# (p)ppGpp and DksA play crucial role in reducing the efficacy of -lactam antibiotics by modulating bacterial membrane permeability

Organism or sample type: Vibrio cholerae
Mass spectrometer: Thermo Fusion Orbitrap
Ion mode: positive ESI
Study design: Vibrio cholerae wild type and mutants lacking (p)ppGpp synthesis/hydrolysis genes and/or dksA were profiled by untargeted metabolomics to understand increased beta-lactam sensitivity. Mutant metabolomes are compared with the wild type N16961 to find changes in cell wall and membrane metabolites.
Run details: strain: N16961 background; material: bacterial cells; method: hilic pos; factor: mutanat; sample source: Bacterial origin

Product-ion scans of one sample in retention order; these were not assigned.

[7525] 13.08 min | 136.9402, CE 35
95.086; 45
81.070; 100
78.946; 31
67.055; 38

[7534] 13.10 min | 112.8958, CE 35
112.896; 100
95.130; 37
85.969; 36

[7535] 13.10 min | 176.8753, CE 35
176.876; 100
103.874; 12
54.084; 10
50.946; 12

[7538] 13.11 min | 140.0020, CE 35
116.840; 32
78.905; 32
69.034; 100

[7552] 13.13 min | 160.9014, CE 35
160.902; 100
125.858; 40
100.392; 41
96.172; 47
68.561; 39
65.814; 48
65.500; 42
58.901; 42
54.184; 41
52.529; 42
50.517; 41

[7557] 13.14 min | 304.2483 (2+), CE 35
540.897; 4
463.916; 4
251.004; 4
199.170; 28
173.536; 7
161.978; 4
158.601; 4
150.545; 4
141.581; 4
130.733; 4
124.338; 4
114.893; 7
112.896; 14
111.117; 100
69.070; 56
55.055; 5
51.105; 4

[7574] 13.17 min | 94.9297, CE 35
81.613; 100
59.687; 89
58.717; 92
54.107; 87
51.597; 90

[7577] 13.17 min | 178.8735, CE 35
178.875; 100
128.931; 50
88.022; 65

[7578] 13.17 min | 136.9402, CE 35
129.855; 27
119.036; 30
81.073; 26
81.070; 100

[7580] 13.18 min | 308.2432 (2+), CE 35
488.541; 19
481.594; 20
291.218; 31
264.340; 22
260.748; 20
222.181; 20
176.876; 88
173.536; 40
157.123; 38
150.028; 19
149.999; 29
149.992; 35
149.977; 26
149.729; 21
141.417; 19
127.904; 20
114.023; 18
112.896; 22
87.556; 18
61.599; 18
60.914; 18
59.049; 32
57.034; 100
56.925; 17

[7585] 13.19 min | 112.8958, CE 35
112.896; 100
99.198; 38
78.677; 36
77.637; 33
76.791; 34
67.720; 46
63.636; 36
50.951; 34

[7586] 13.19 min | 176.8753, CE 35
176.876; 100
137.919; 13
104.365; 13
85.962; 12
69.191; 16
55.383; 13

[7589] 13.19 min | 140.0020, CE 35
137.363; 32
124.469; 35
115.798; 36
87.760; 33
86.834; 34
83.428; 29
70.666; 35
69.034; 100

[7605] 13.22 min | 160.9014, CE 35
160.902; 100
109.126; 46
105.005; 47
84.998; 46

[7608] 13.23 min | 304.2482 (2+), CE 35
436.673; 4
365.119; 5
281.481; 4
268.226; 4
254.310; 4
229.264; 4
208.364; 4
200.507; 4
199.170; 18
187.816; 4
178.234; 4
155.651; 4
125.565; 4
114.893; 8
112.896; 15
111.117; 100
108.529; 4
102.538; 4
69.070; 54
54.231; 4
51.748; 4
50.522; 4

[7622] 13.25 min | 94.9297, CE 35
92.582; 100
90.835; 82
86.940; 88
81.788; 88
77.578; 84
66.648; 76
63.638; 80
59.306; 87
53.195; 90
51.134; 92

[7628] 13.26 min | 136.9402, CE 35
95.086; 53
81.070; 100
61.911; 27

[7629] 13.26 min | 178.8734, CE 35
178.875; 55
90.897; 49
88.022; 100
52.042; 52

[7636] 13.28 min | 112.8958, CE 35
112.896; 97
102.558; 100
83.774; 85
82.744; 83
73.736; 81
65.658; 85

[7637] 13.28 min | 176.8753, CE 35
176.876; 100
165.900; 12
96.026; 12
92.117; 15
78.088; 14

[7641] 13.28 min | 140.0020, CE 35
105.336; 29
86.225; 27
74.200; 27
69.034; 100
68.860; 24
57.723; 31
55.961; 26
55.267; 29
53.205; 29
51.431; 28

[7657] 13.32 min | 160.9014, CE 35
155.163; 100
138.981; 86
92.063; 93
83.925; 96

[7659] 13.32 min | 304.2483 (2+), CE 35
526.901; 4
257.932; 4
207.728; 4
199.170; 23
173.536; 12
114.893; 7
112.896; 9
111.117; 100
85.476; 4
70.345; 4
69.070; 63
68.762; 3
67.138; 4
65.647; 4
62.863; 3
57.089; 4
55.830; 3
51.268; 4

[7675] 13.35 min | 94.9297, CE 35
94.930; 100
89.272; 65
53.255; 44

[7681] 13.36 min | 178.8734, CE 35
178.874; 92
129.995; 68
88.022; 100
83.919; 71

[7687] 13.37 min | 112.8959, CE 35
112.896; 100
96.869; 52
56.050; 51

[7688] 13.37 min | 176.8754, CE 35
176.876; 100
167.817; 14
149.024; 14
81.091; 11

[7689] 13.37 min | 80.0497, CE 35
80.050; 100
53.039; 6

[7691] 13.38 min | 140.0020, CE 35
128.007; 37
115.146; 29
107.879; 31
85.942; 31
69.034; 100

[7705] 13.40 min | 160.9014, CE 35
160.902; 100
159.260; 35
148.922; 34
111.044; 37
86.537; 35
69.687; 30
66.642; 32
50.127; 32
